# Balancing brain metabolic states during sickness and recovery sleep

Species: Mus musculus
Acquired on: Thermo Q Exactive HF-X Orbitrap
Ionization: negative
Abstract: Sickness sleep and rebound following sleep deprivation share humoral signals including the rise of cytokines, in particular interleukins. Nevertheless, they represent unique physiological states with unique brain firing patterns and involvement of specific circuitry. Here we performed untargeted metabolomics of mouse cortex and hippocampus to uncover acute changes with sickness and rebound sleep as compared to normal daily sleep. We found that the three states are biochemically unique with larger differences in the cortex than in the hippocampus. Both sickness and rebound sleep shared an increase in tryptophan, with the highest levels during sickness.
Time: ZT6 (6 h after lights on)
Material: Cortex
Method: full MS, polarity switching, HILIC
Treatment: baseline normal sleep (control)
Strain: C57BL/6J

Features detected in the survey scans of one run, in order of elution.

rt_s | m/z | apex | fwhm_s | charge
925 | 156.9616 | 3.2e5 | 7 | -
926 | 171.1390 | 1.6e6 | 18 | -
926 | 101.0243 | 6.1e5 | 142 | -
926 | 252.9339 | 4.7e5 | 171 | -
927 | 93.0345 | 4.0e6 | 14 | -
927 | 78.9590 | 3.6e6 | 5 | -
927 | 89.0243 | 1.2e6 | 7 | -
928 | 128.0352 | 3.6e6 | 8 | -
929 | 174.9610 | 1.2e6 | 55 | -
929 | 156.9498 | 3.6e5 | 30 | -
930 | 129.0920 | 2.4e6 | 12 | -
931 | 174.9757 | 8.8e5 | 5 | -
933 | 174.9636 | 3.5e5 | 9 | -
934 | 157.1232 | 4.0e6 | 8 | -
934 | 78.9590 | 3.7e6 | 6 | -
935 | 174.9746 | 9.1e5 | 6 | -
936 | 115.0763 | 4.7e6 | 17 | -
936 | 128.0352 | 3.4e6 | 6 | -
936 | 156.9420 | 3.2e5 | 3 | -
937 | 138.0195 | 3.8e6 | 16 | -
937 | 143.1076 | 3.2e6 | 17 | -
938 | 94.9805 | 4.6e6 | 5 | -
938 | 93.0345 | 3.9e6 | 7 | -
938 | 73.0294 | 2.0e6 | 9 | -
938 | 166.9936 | 1.3e6 | 25 | 1
938 | 350.9092 | 3.5e5 | 27 | -
938 | 350.9103 | 2.9e5 | 7 | -
939 | 87.0450 | 3.4e6 | 9 | -
939 | 196.9385 | 2.9e6 | 64 | -
939 | 272.8874 | 4.8e5 | 111 | -
941 | 78.9590 | 3.9e6 | 30 | -
941 | 219.1753 | 3.0e6 | 15 | -
941 | 89.0243 | 1.2e6 | 51 | -
942 | 176.9606 | 2.0e6 | 15 | -
942 | 156.9425 | 3.4e5 | 20 | -
942 | 713.8408 | 2.9e5 | 12 | -
942 | 156.9425 | 2.8e5 | 10 | -
943 | 128.0352 | 3.7e6 | 6 | -
943 | 129.0920 | 2.5e6 | 12 | -
943 | 275.8818 | 9.8e5 | 219 | -
943 | 900.7958 | 3.3e5 | 7 | -
943 | 135.9449 | 3.2e5 | 73 | -
944 | 157.1232 | 4.1e6 | 18 | -
944 | 548.8666 | 3.8e6 | 9 | 1
944 | 94.9902 | 2.9e6 | 9 | -
944 | 724.8323 | 8.9e5 | 9 | -
944 | 174.9385 | 8.6e5 | 8 | -
944 | 174.9733 | 2.9e5 | 10 | -
944 | 636.8496 | 2.9e5 | 6 | -
945 | 87.0450 | 3.3e6 | 6 | -
945 | 96.9695 | 1.8e6 | 42 | -
945 | 174.9763 | 4.8e5 | 14 | -
945 | 647.8404 | 3.7e5 | 6 | -
945 | 735.8226 | 2.9e5 | 5 | -
946 | 93.0345 | 3.6e6 | 7 | -
946 | 570.8486 | 2.4e6 | 7 | -
946 | 258.9129 | 1.4e6 | 3 | -
946 | 234.9233 | 1.1e6 | 89 | -
946 | 174.9529 | 8.6e5 | 15 | -
946 | 746.8139 | 7.3e5 | 6 | -
946 | 768.7961 | 6.4e5 | 6 | -
946 | 669.8229 | 3.4e5 | 5 | -
946 | 658.8313 | 3.0e5 | 6 | -
947 | 394.8842 | 3.8e6 | 7 | -
947 | 592.8308 | 1.7e6 | 7 | -
947 | 790.7778 | 4.0e5 | 5 | -
948 | 94.9805 | 4.7e6 | 6 | -
948 | 416.8664 | 4.2e6 | 7 | 1
948 | 636.7949 | 1.4e6 | 6 | -
948 | 614.8127 | 1.3e6 | 6 | -
948 | 122.9674 | 1.2e6 | 3 | -
948 | 188.9392 | 1.0e6 | 3 | -
948 | 427.8573 | 9.9e5 | 6 | -
950 | 162.9600 | 3.5e6 | 3 | -
950 | 438.8483 | 2.7e6 | 7 | -
950 | 228.9316 | 2.7e6 | 3 | -
950 | 460.8305 | 1.8e6 | 6 | -
950 | 537.8216 | 7.4e5 | 6 | -
950 | 548.8127 | 6.7e5 | 5 | -
950 | 680.7587 | 6.4e5 | 6 | -
950 | 359.8717 | 6.0e5 | 6 | -
950 | 570.7946 | 5.8e5 | 5 | -
950 | 478.8407 | 5.5e5 | 8 | -
950 | 559.8035 | 4.8e5 | 6 | -
950 | 328.8844 | 4.4e5 | 7 | -
950 | 647.7862 | 3.9e5 | 5 | -
950 | 702.7412 | 3.8e5 | 6 | -
950 | 339.8752 | 3.7e5 | 6 | -
950 | 317.8933 | 3.4e5 | 6 | -
951 | 324.8847 | 2.7e6 | 18 | -
951 | 116.9284 | 1.0e6 | 52 | -
951 | 392.8576 | 9.9e5 | 7 | -
951 | 403.8483 | 8.9e5 | 6 | -
951 | 535.7946 | 7.7e5 | 6 | -
951 | 414.8395 | 7.1e5 | 6 | -
951 | 291.8989 | 6.6e5 | 7 | -
951 | 566.7948 | 6.4e5 | 6 | -
951 | 524.8035 | 5.8e5 | 7 | -
951 | 471.8213 | 5.6e5 | 6 | -
951 | 482.8122 | 5.6e5 | 7 | -
951 | 500.8227 | 5.6e5 | 7 | -
951 | 581.7858 | 5.5e5 | 6 | -
951 | 544.8126 | 5.1e5 | 7 | -
951 | 342.8952 | 4.7e5 | 20 | -
951 | 603.7677 | 4.6e5 | 5 | -
951 | 546.7858 | 4.1e5 | 6 | -
951 | 592.7770 | 3.7e5 | 5 | -
951 | 423.8448 | 3.4e5 | 6 | -
951 | 412.8538 | 3.1e5 | 6 | -
951 | 656.7504 | 2.8e5 | 5 | -
951 | 614.7582 | 2.8e5 | 6 | -
952 | 128.0352 | 3.2e6 | 36 | -
952 | 430.8489 | 2.2e6 | 18 | -
952 | 346.8666 | 1.8e6 | 7 | -
952 | 298.9054 | 1.8e6 | 20 | -
952 | 388.8579 | 1.4e6 | 8 | -
952 | 335.8757 | 1.2e6 | 7 | -
952 | 467.8216 | 1.0e6 | 7 | -
952 | 456.8309 | 9.7e5 | 6 | -
952 | 478.8125 | 8.8e5 | 7 | -
952 | 531.7947 | 8.5e5 | 6 | -
952 | 366.8627 | 6.2e5 | 8 | -
952 | 520.8038 | 6.1e5 | 7 | -
952 | 599.7680 | 5.5e5 | 5 | -
952 | 588.7769 | 4.9e5 | 7 | -
952 | 551.7912 | 4.9e5 | 6 | -
952 | 610.7586 | 4.5e5 | 7 | -
952 | 573.7863 | 4.5e5 | 9 | -
952 | 657.7558 | 4.1e5 | 8 | -
952 | 604.7736 | 4.0e5 | 8 | -
952 | 663.7414 | 3.0e5 | 5 | -
952 | 672.7600 | 2.9e5 | 7 | -
952 | 302.8898 | 2.9e5 | 8 | -
952 | 743.7245 | 2.9e5 | 9 | -
952 | 377.8668 | 2.9e5 | 7 | -
953 | 364.8771 | 2.2e6 | 18 | -
953 | 452.8310 | 1.9e6 | 9 | 1
953 | 399.8487 | 1.8e6 | 9 | 1
953 | 419.8451 | 1.6e6 | 8 | -
953 | 470.8415 | 1.6e6 | 17 | -
953 | 505.8130 | 1.4e6 | 10 | -
953 | 525.8095 | 1.4e6 | 9 | -
953 | 536.8135 | 1.3e6 | 17 | -
953 | 584.7770 | 8.0e5 | 7 | -
953 | 690.7416 | 4.8e5 | 8 | -
953 | 637.7597 | 4.7e5 | 7 | -
953 | 194.9057 | 4.1e5 | 12 | -
953 | 404.8696 | 3.1e5 | 17 | -
954 | 373.8672 | 2.9e6 | 15 | 1
954 | 340.8812 | 2.2e6 | 15 | -
954 | 472.8272 | 1.4e6 | 11 | -
954 | 558.7955 | 1.3e6 | 12 | -
954 | 320.8852 | 1.3e6 | 16 | -
954 | 631.7740 | 8.3e5 | 9 | -
954 | 600.7870 | 4.9e5 | 10 | -
954 | 578.7918 | 4.9e5 | 11 | -
954 | 629.4389 | 3.7e5 | 6 | -
954 | 678.0917 | 3.0e5 | 8 | -
954 | 441.8401 | 2.8e5 | 11 | -
954 | 737.7384 | 2.8e5 | 13 | -
955 | 218.9204 | 3.6e6 | 11 | -
955 | 479.8315 | 2.9e6 | 12 | -
955 | 664.7604 | 9.6e5 | 12 | -
955 | 611.7779 | 8.1e5 | 11 | 3
955 | 717.7426 | 5.6e5 | 11 | -
955 | 684.7564 | 4.4e5 | 8 | -
955 | 700.0822 | 3.2e5 | 9 | -
955 | 802.0567 | 3.1e5 | 9 | -
955 | 427.3509 | 3.0e5 | 12 | -
956 | 157.1232 | 3.9e6 | 6 | -
956 | 393.8634 | 3.2e6 | 15 | 1
956 | 87.0451 | 3.2e6 | 30 | -
956 | 446.8457 | 2.7e6 | 13 | -
956 | 638.7786 | 1.5e6 | 11 | 1
956 | 521.8229 | 1.2e6 | 13 | -
956 | 532.8137 | 7.6e5 | 13 | -
956 | 770.7251 | 6.3e5 | 11 | -
956 | 234.9171 | 3.3e5 | 15 | -
956 | 374.3688 | 3.3e5 | 13 | 2
956 | 817.7218 | 3.0e5 | 9 | -
956 | 806.0470 | 2.9e5 | 9 | -
957 | 115.0763 | 4.6e6 | 8 | -
957 | 101.0607 | 4.1e6 | 24 | -
957 | 138.0195 | 3.7e6 | 17 | -
957 | 426.8493 | 3.1e6 | 13 | -
957 | 585.7962 | 1.7e6 | 12 | 1
957 | 552.8102 | 1.2e6 | 12 | -
957 | 499.8279 | 9.4e5 | 13 | -
957 | 280.9208 | 9.0e5 | 20 | -
957 | 401.3694 | 5.9e5 | 12 | -
957 | 797.7257 | 5.1e5 | 10 | -
957 | 643.4488 | 4.5e5 | 9 | -
957 | 484.8503 | 4.3e5 | 11 | -
957 | 642.7789 | 3.9e5 | 16 | -
957 | 791.7405 | 3.4e5 | 10 | -
957 | 731.4129 | 3.2e5 | 9 | -
957 | 680.7705 | 3.2e5 | 10 | -
957 | 850.7077 | 3.1e5 | 10 | -
957 | 594.7966 | 3.0e5 | 10 | -
957 | 706.7519 | 2.9e5 | 13 | -
